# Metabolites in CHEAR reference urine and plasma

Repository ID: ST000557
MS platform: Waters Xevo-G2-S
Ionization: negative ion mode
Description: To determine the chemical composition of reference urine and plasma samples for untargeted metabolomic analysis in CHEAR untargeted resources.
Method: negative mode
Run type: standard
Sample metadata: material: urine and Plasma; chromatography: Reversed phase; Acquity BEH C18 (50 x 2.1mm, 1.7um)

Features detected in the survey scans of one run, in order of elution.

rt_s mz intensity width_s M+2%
230 304.999 2.9e3 11 -
230 408.993 2.5e3 4 -
230 613.015 2.4e3 12 -
230 222.999 2.1e3 18 -
230 521.023 1.9e3 6 -
230 430.985 1.9e3 11 -
230 365.007 1.8e3 18 -
230 292.980 1.7e3 9 -
230 550.994 1.5e3 21 -
230 146.965 1.4e3 13 -
231 350.992 3.4e3 20 -
231 457.003 2.8e3 11 -
231 326.993 2.8e3 12 -
231 291.009 2.8e3 6 -
231 386.992 2.8e3 8 -
231 344.993 2.3e3 7 -
231 434.990 2.3e3 13 -
231 391.010 2.3e3 13 -
231 523.007 2.1e3 25 -
231 294.983 2.1e3 8 -
231 469.010 2.0e3 35 -
231 263.000 1.9e3 6 -
231 322.984 1.8e3 9 -
231 435.022 1.7e3 16 -
231 713.026 1.5e3 5 -
231 759.031 1.4e3 10 -
231 617.008 1.4e3 5 -
231 266.980 1.4e3 10 -
232 323.013 3.0e3 10 -
232 359.001 2.8e3 9 -
232 483.007 2.6e3 9 -
232 306.999 2.5e3 28 -
232 180.992 2.5e3 27 -
232 280.981 2.4e3 13 -
232 392.992 2.4e3 8 -
232 328.987 2.3e3 24 -
232 312.996 2.2e3 12 -
232 144.924 2.2e3 42 -
232 384.987 2.0e3 8 -
232 469.002 2.0e3 13 -
232 475.007 1.9e3 6 -
232 208.985 1.7e3 13 -
232 773.026 1.5e3 11 -
232 469.029 1.5e3 8 -
232 739.018 1.5e3 6 -
232 512.988 1.4e3 7 -
233 242.988 3.5e3 7 -
233 369.003 2.3e3 10 -
233 531.009 2.3e3 13 -
233 509.008 2.0e3 17 -
233 439.007 2.0e3 18 -
233 579.022 1.9e3 20 -
233 278.992 1.8e3 5 -
233 482.993 1.8e3 9 -
233 443.015 1.7e3 7 -
233 460.984 1.6e3 19 -
233 168.003 1.5e3 7 -
233 301.013 1.5e3 6 -
233 402.986 1.4e3 10 -
233 246.979 1.4e3 8 -
234 306.992 3.2e3 7 -
234 417.009 2.3e3 9 -
234 353.000 2.3e3 17 -
234 404.993 2.2e3 9 -
234 487.016 2.0e3 7 -
234 503.013 2.0e3 27 -
234 451.000 2.0e3 12 -
234 557.012 1.9e3 14 -
234 267.005 1.9e3 18 -
234 547.002 1.8e3 11 -
234 669.015 1.8e3 7 -
234 611.023 1.7e3 8 -
234 428.987 1.7e3 9 -
234 639.002 1.7e3 9 -
234 463.023 1.6e3 6 -
234 573.012 1.6e3 25 -
234 400.982 1.6e3 14 -
234 479.020 1.6e3 7 -
234 499.003 1.5e3 14 -
234 489.022 1.5e3 11 -
234 334.982 1.5e3 7 -
234 689.009 1.4e3 5 -
234 338.979 1.4e3 8 -
235 332.998 3.5e3 24 -
235 382.993 2.6e3 14 -
235 101.937 2.5e3 9 -
235 407.002 2.5e3 17 -
235 394.991 2.2e3 12 -
235 297.004 2.2e3 11 -
235 519.020 2.2e3 9 -
235 567.004 2.1e3 17 -
235 633.022 1.9e3 14 -
235 565.008 1.9e3 5 -
235 615.025 1.8e3 23 -
235 367.013 1.8e3 13 -
235 559.027 1.8e3 7 -
235 693.017 1.7e3 13 -
235 387.009 1.7e3 6 -
235 447.012 1.7e3 11 -
235 194.990 1.6e3 10 -
235 661.034 1.6e3 18 -
235 194.904 1.5e3 10 -
236 318.994 2.6e3 7 -
236 373.014 2.4e3 10 -
236 485.000 2.3e3 19 -
236 432.991 2.2e3 7 -
236 413.013 2.2e3 17 -
236 291.016 2.0e3 11 -
236 454.994 2.0e3 14 -
236 629.022 2.0e3 22 -
236 329.002 2.0e3 9 -
236 420.989 1.9e3 21 -
236 236.990 1.9e3 10 -
236 554.998 1.9e3 13 -
236 441.007 1.8e3 14 -
236 466.988 1.8e3 9 -
236 579.003 1.8e3 12 -
236 368.978 1.7e3 11 -
236 426.981 1.6e3 14 -
236 729.018 1.6e3 7 -
236 713.007 1.5e3 10 -
236 471.020 1.4e3 6 -
237 241.003 3.3e3 11 -
237 390.990 2.8e3 13 -
237 282.992 2.7e3 18 -
237 449.001 2.4e3 13 -
237 422.999 2.3e3 9 -
237 340.984 2.0e3 13 -
237 158.938 2.0e3 31 -
237 330.994 1.9e3 7 -
237 569.023 1.9e3 8 -
237 583.009 1.8e3 11 -
237 410.988 1.8e3 21 -
237 563.024 1.7e3 6 -
237 445.005 1.7e3 9 -
237 269.004 1.6e3 6 -
237 465.024 1.6e3 18 -
237 386.979 1.5e3 16 -
238 136.892 3.0e3 76 -
238 242.983 3.0e3 10 -
238 419.011 3.0e3 7 -
238 336.995 2.6e3 11 -
238 287.000 2.4e3 13 -
238 521.015 2.4e3 8 -
238 472.992 2.2e3 6 -
238 347.007 2.2e3 8 -
238 356.982 2.0e3 10 -
238 208.982 2.0e3 5 -
238 281.006 1.7e3 9 -
238 351.018 1.7e3 11 -
238 593.014 1.7e3 22 -
238 421.014 1.6e3 9 -
238 587.017 1.5e3 16 -
238 304.981 1.5e3 8 -
238 216.988 1.4e3 7 -
239 322.988 2.7e3 12 -
239 220.984 2.6e3 9 -
239 399.013 2.6e3 23 -
239 470.998 2.5e3 28 -
239 419.003 2.4e3 11 -
239 346.994 2.4e3 19 -
239 355.001 2.3e3 11 -
239 507.006 2.1e3 17 -
239 379.015 2.0e3 14 -
239 475.000 2.0e3 6 -
239 705.019 2.0e3 9 -
239 595.016 1.9e3 5 -
239 292.983 1.8e3 18 -
239 294.977 1.8e3 11 -
239 247.004 1.7e3 6 -
239 490.989 1.7e3 11 -
239 651.010 1.6e3 10 -
239 314.978 1.5e3 9 -
239 675.032 1.5e3 19 -
240 302.986 2.6e3 19 -
240 463.006 2.6e3 11 -
240 334.993 2.2e3 6 -
240 482.997 2.1e3 10 -
240 250.990 2.1e3 24 -
240 118.927 1.9e3 28 -
240 363.000 1.9e3 10 -
240 401.016 1.8e3 43 -
240 134.865 1.7e3 49 -
240 383.012 1.6e3 14 -
240 237.000 1.4e3 6 -
241 196.885 3.4e3 8 -
241 360.995 2.9e3 13 -
241 284.997 2.7e3 37 -
241 396.993 2.7e3 16 -
241 442.996 2.3e3 5 -
241 319.008 2.1e3 13 -
241 290.999 2.1e3 13 -
241 231.931 1.9e3 26 -
241 669.000 1.8e3 13 -
241 268.989 1.8e3 6 -
241 543.007 1.8e3 9 -
241 145.931 1.8e3 39 -
241 254.986 1.7e3 14 -
241 529.015 1.7e3 19 -
241 572.998 1.7e3 14 -
